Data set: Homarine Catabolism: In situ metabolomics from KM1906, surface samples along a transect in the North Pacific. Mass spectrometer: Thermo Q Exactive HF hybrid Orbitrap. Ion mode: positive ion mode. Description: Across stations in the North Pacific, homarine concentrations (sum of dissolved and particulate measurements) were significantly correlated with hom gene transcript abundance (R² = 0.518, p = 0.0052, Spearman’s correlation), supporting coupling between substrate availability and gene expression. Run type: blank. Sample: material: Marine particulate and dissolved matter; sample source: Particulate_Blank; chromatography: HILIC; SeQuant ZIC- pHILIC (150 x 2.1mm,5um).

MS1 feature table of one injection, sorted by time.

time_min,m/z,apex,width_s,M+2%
10.87,194.070,5.7e4,11,-
10.87,451.046,5.6e4,8,-
10.87,396.046,4.6e4,12,-
10.89,873.076,1.2e5,28,-
10.89,759.031,1.1e5,10,-
10.89,613.052,9.4e4,52,-
10.89,469.561,9.0e4,36,-
10.89,598.024,8.3e4,30,-
10.89,794.569,8.3e4,10,-
10.89,607.560,7.1e4,4,-
10.89,476.550,6.6e4,4,-
10.89,76.027,5.1e4,8,-
10.90,606.562,9.2e4,16,-
10.90,725.050,7.0e4,76,-
10.90,90.092,6.3e4,12,-
10.90,709.572,5.4e4,10,-
10.92,872.077,1.0e5,52,-
10.92,439.014,6.7e4,7,-
10.92,165.961,5.7e4,15,-
10.93,600.020,1.3e5,13,-
10.93,763.024,1.2e5,10,-
10.93,722.053,9.4e4,74,-
10.93,200.002,7.0e4,10,-
10.93,130.981,6.6e4,41,-
10.93,123.979,4.8e4,21,-
10.93,504.048,4.2e4,7,-
10.96,179.074,1.0e5,7,-
10.96,184.968,8.7e4,38,-
10.96,236.987,6.8e4,16,-
10.98,148.061,3.9e4,9,-
10.98,157.978,3.4e4,14,-
10.98,186.965,3.0e4,7,-
10.99,172.007,1.3e5,25,-
10.99,209.981,1.1e5,35,-
10.99,122.072,9.1e4,8,-
10.99,128.983,8.3e4,33,-
10.99,168.961,5.6e4,12,-
10.99,186.160,3.8e4,10,-
11.01,111.069,1.1e5,6,-
11.01,95.049,7.2e4,7,-
11.01,93.041,5.3e4,11,-
11.01,209.987,4.6e4,26,-
11.02,174.988,1.3e5,15,-
11.02,219.960,9.8e4,13,-
11.02,97.017,9.1e4,10,-
11.02,182.971,7.2e4,40,-
11.02,722.018,5.5e4,8,-
11.02,226.053,4.9e4,15,-
11.02,200.008,4.6e4,9,-
11.02,216.096,3.7e4,23,-
11.04,86.097,1.4e5,8,-
11.04,73.533,1.2e5,42,-
11.04,263.933,9.2e4,9,-
11.04,217.963,7.2e4,14,-
11.04,221.957,5.4e4,38,-
11.04,211.984,3.9e4,4,-
11.05,293.924,1.4e5,10,-
11.05,198.965,1.3e5,9,-
11.05,277.953,1.1e5,4,-
11.05,267.927,9.6e4,5,-
11.05,115.958,9.2e4,21,-
11.05,303.903,8.9e4,11,-
11.05,301.907,8.7e4,4,-
11.05,266.914,7.9e4,9,-
11.05,234.930,6.6e4,7,-
11.05,268.911,5.0e4,6,-
11.05,277.907,4.2e4,7,-
11.05,128.119,3.7e4,9,-
11.05,354.089,3.5e4,7,-
11.05,238.924,3.3e4,4,-
11.07,145.001,1.4e5,6,-
11.07,275.956,1.3e5,4,-
11.07,294.885,1.2e5,4,-
11.07,218.961,1.0e5,5,-
11.07,292.888,1.0e5,4,-
11.07,101.978,1.0e5,8,-
11.07,200.962,9.3e4,20,-
11.07,204.054,8.7e4,19,-
11.07,236.927,8.3e4,10,-
11.07,157.939,7.2e4,4,-
11.07,387.847,7.1e4,4,-
11.07,192.047,6.5e4,4,-
11.07,119.988,6.4e4,9,-
11.07,279.950,5.6e4,7,-
11.07,159.936,4.7e4,4,-
11.08,185.031,1.2e5,13,-
11.08,256.988,1.2e5,4,-
11.08,216.963,1.1e5,5,-
11.08,144.004,1.0e5,13,-
11.08,219.005,1.0e5,6,-
11.08,202.992,8.7e4,6,-
11.08,244.984,7.3e4,5,-
11.08,157.971,7.2e4,5,-
11.08,234.974,7.2e4,5,-
11.08,175.981,5.4e4,7,-
11.08,288.974,3.4e4,4,-
11.08,162.113,2.9e4,5,-
11.10,217.008,1.4e5,7,-
11.10,183.161,1.4e5,11,-
11.10,132.077,1.3e5,22,-
11.10,117.114,1.2e5,7,-
11.10,286.977,7.6e4,7,-
11.10,153.091,6.4e4,8,-
11.10,234.070,5.0e4,4,-
11.10,184.145,4.0e4,17,-
11.12,498.951,1.4e5,18,-
11.12,100.113,1.1e5,23,-
11.12,134.118,6.8e4,14,-
11.12,502.916,6.7e4,19,-
11.12,255.087,6.6e4,5,-
11.12,148.106,6.1e4,10,-
11.12,353.982,4.9e4,18,-
11.12,480.941,4.5e4,20,-
11.12,238.123,4.3e4,8,-
11.12,219.048,3.6e4,88,-
11.12,95.086,3.4e4,9,-
11.12,228.233,3.3e4,5,-
11.12,252.144,3.2e4,8,-
11.12,112.087,2.8e4,18,-
11.12,125.082,2.8e4,7,-
11.13,87.092,1.3e5,28,-
11.13,110.072,9.5e4,14,-
11.13,500.950,9.4e4,20,-
11.13,156.077,9.2e4,17,-
11.13,64.017,6.0e4,48,-
11.13,139.973,5.6e4,6,-
11.13,94.078,5.5e4,5,-
11.13,180.999,5.4e4,5,-
11.13,106.038,5.3e4,18,-
11.13,115.087,5.2e4,22,-
11.13,327.001,4.8e4,16,-
11.13,343.055,4.1e4,5,-
11.13,667.892,3.7e4,10,-
11.13,134.999,3.4e4,14,-
11.15,131.118,1.2e5,28,-
11.15,542.942,1.1e5,18,-
11.15,95.061,9.5e4,26,-
11.15,90.056,7.5e4,10,-
11.15,394.007,7.1e4,19,-
11.15,98.072,6.8e4,40,-
11.15,142.048,5.9e4,15,-
11.15,262.050,4.3e4,24,-
11.15,731.853,4.2e4,13,-
11.15,179.054,4.0e4,13,-
11.15,395.009,3.9e4,6,-
11.15,227.024,3.3e4,19,-
11.15,372.989,3.3e4,6,-
11.15,669.893,3.1e4,6,-
11.16,91.030,9.7e4,51,-
11.16,138.028,9.7e4,24,-
11.16,279.002,7.3e4,16,-
11.16,628.910,6.3e4,11,-
11.16,222.058,4.0e4,22,-
11.16,96.056,3.8e4,10,-
11.16,236.954,3.8e4,14,-
11.16,74.531,2.7e4,9,-
11.16,190.957,2.5e4,6,-
11.18,352.981,9.7e4,15,-
11.18,503.913,6.7e4,15,-
11.18,329.965,6.5e4,16,-
11.18,712.880,5.9e4,23,-
11.18,350.018,5.5e4,26,-
11.18,732.856,5.1e4,9,-
11.18,228.020,4.9e4,21,-
11.18,648.887,4.9e4,18,-
11.18,85.077,4.7e4,21,-
11.18,733.854,4.5e4,19,-
11.18,316.000,4.3e4,10,-
11.18,172.116,3.9e4,78,-
11.18,504.914,3.9e4,11,-
11.18,583.923,3.7e4,13,-
11.18,122.968,3.5e4,7,-
11.18,525.895,3.2e4,19,-
11.18,112.072,3.1e4,6,-
11.18,98.978,3.0e4,6,-
11.18,209.048,2.6e4,7,-
11.19,160.013,1.3e5,23,-
11.19,164.128,1.1e5,19,-
11.19,216.006,1.1e5,17,-
11.19,499.953,9.8e4,15,-
11.19,438.999,9.6e4,19,-
11.19,501.915,9.1e4,17,-
11.19,112.062,8.9e4,33,-
11.19,439.996,7.6e4,20,-
11.19,544.940,7.4e4,11,-
11.19,456.960,7.1e4,10,-
11.19,397.972,6.3e4,16,-
11.19,710.881,5.9e4,12,-
11.19,95.546,5.8e4,18,-
11.19,258.111,5.4e4,10,-
11.19,123.113,5.2e4,8,-
11.19,627.912,4.8e4,16,-
11.19,411.973,4.4e4,8,-
11.19,261.006,3.8e4,6,-
11.19,666.891,3.5e4,6,-
11.19,122.097,3.3e4,10,-
11.21,185.026,8.4e4,26,-
11.21,151.062,5.4e4,9,-
11.21,323.057,5.3e4,19,-
11.21,192.062,4.5e4,27,-
